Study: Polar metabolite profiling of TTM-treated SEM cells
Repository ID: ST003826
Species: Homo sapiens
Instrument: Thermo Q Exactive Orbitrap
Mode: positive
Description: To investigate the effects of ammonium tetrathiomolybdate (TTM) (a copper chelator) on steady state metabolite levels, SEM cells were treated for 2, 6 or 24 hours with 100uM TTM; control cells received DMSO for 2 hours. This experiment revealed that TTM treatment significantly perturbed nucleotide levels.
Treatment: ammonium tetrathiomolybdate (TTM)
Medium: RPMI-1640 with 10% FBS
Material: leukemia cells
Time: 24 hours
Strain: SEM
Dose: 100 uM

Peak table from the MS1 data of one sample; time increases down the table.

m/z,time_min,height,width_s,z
214.035,9.82,5.5e5,14,-
404.120,9.82,4.1e5,13,-
284.077,9.82,3.5e5,17,-
254.067,9.82,3.3e5,16,-
203.056,9.82,1.7e5,20,-
406.135,9.82,1.7e5,7,-
356.098,9.82,1.2e5,20,-
394.099,9.82,1.2e5,17,-
222.030,9.83,4.6e5,36,-
140.011,9.83,1.7e5,14,-
378.070,9.83,1.5e5,13,-
291.119,9.83,1.5e5,12,-
153.103,9.83,1.3e5,27,-
146.045,9.83,1.2e5,12,-
279.119,9.85,4.4e5,17,-
448.049,9.85,3.1e5,16,-
263.077,9.85,2.1e5,33,-
195.004,9.85,1.6e5,6,-
466.157,9.85,9.6e4,9,-
286.104,9.87,3.9e5,17,-
184.088,9.87,3.0e5,21,-
210.061,9.87,2.2e5,10,-
184.057,9.87,1.9e5,18,-
366.084,9.87,1.8e5,16,-
193.009,9.87,1.6e5,24,-
303.083,9.87,1.1e5,8,-
309.102,9.87,1.1e5,8,-
269.077,9.89,3.4e5,12,-
321.055,9.89,3.3e5,13,-
433.146,9.89,2.1e5,20,-
284.198,9.89,1.8e5,18,-
250.052,9.89,1.8e5,33,-
295.212,9.89,1.6e5,88,-
450.020,9.89,1.5e5,18,-
438.380,9.89,1.4e5,7,-
276.092,9.89,1.4e5,12,-
244.191,9.89,1.4e5,44,-
386.109,9.89,1.3e5,8,-
140.035,9.89,1.2e5,51,-
441.272,9.91,3.2e5,171,-
358.078,9.91,2.8e5,13,-
86.097,9.91,1.9e5,40,-
89.108,9.91,1.8e5,35,-
166.098,9.91,1.7e5,14,-
252.138,9.91,1.4e5,7,-
109.102,9.91,1.4e5,20,-
87.092,9.91,1.4e5,25,-
379.107,9.93,2.3e5,17,-
243.051,9.93,1.3e5,6,-
354.141,9.93,1.1e5,10,-
163.076,9.93,9.7e4,9,-
277.151,9.95,3.1e5,15,-
396.065,9.95,2.7e5,20,-
301.054,9.95,2.2e5,21,-
112.051,9.95,1.8e5,22,-
611.104,9.95,1.4e5,12,-
269.100,9.95,1.2e5,7,-
161.129,9.97,3.8e5,22,-
166.083,9.97,2.5e5,24,-
488.139,9.97,2.0e5,14,-
74.024,9.97,1.8e5,32,-
85.029,9.97,1.4e5,21,-
264.055,9.97,1.1e5,10,-
359.062,9.99,5.7e5,23,-
245.114,9.99,3.4e5,17,-
166.086,9.99,2.1e5,25,-
542.137,9.99,2.1e5,23,-
435.102,9.99,2.0e5,20,-
449.339,9.99,1.8e5,347,-
421.337,9.99,1.7e5,98,-
405.011,9.99,1.5e5,13,-
427.107,9.99,1.5e5,13,-
214.100,9.99,1.4e5,10,-
74.060,9.99,1.3e5,10,-
156.029,9.99,9.2e4,12,-
270.045,10.01,6.1e5,22,-
773.155,10.01,5.6e5,12,1
339.121,10.01,4.9e5,17,-
630.072,10.01,3.0e5,14,-
192.068,10.01,2.5e5,17,-
280.151,10.01,1.7e5,6,-
325.044,10.01,1.7e5,5,-
73.076,10.01,1.3e5,8,-
401.120,10.01,1.2e5,23,-
98.097,10.01,1.2e5,14,-
167.069,10.03,6.4e5,21,-
324.060,10.03,3.1e5,12,-
72.045,10.03,2.6e5,30,-
422.037,10.03,1.7e5,12,-
615.156,10.03,1.4e5,12,-
112.087,10.03,1.4e5,8,-
374.109,10.05,6.3e5,31,-
138.055,10.05,4.7e5,23,-
117.114,10.05,3.6e5,16,-
360.141,10.05,3.0e5,20,-
104.104,10.05,2.8e5,8,-
576.179,10.05,2.1e5,21,-
791.157,10.05,1.9e5,15,-
210.101,10.05,1.8e5,46,-
227.067,10.05,1.6e5,37,-
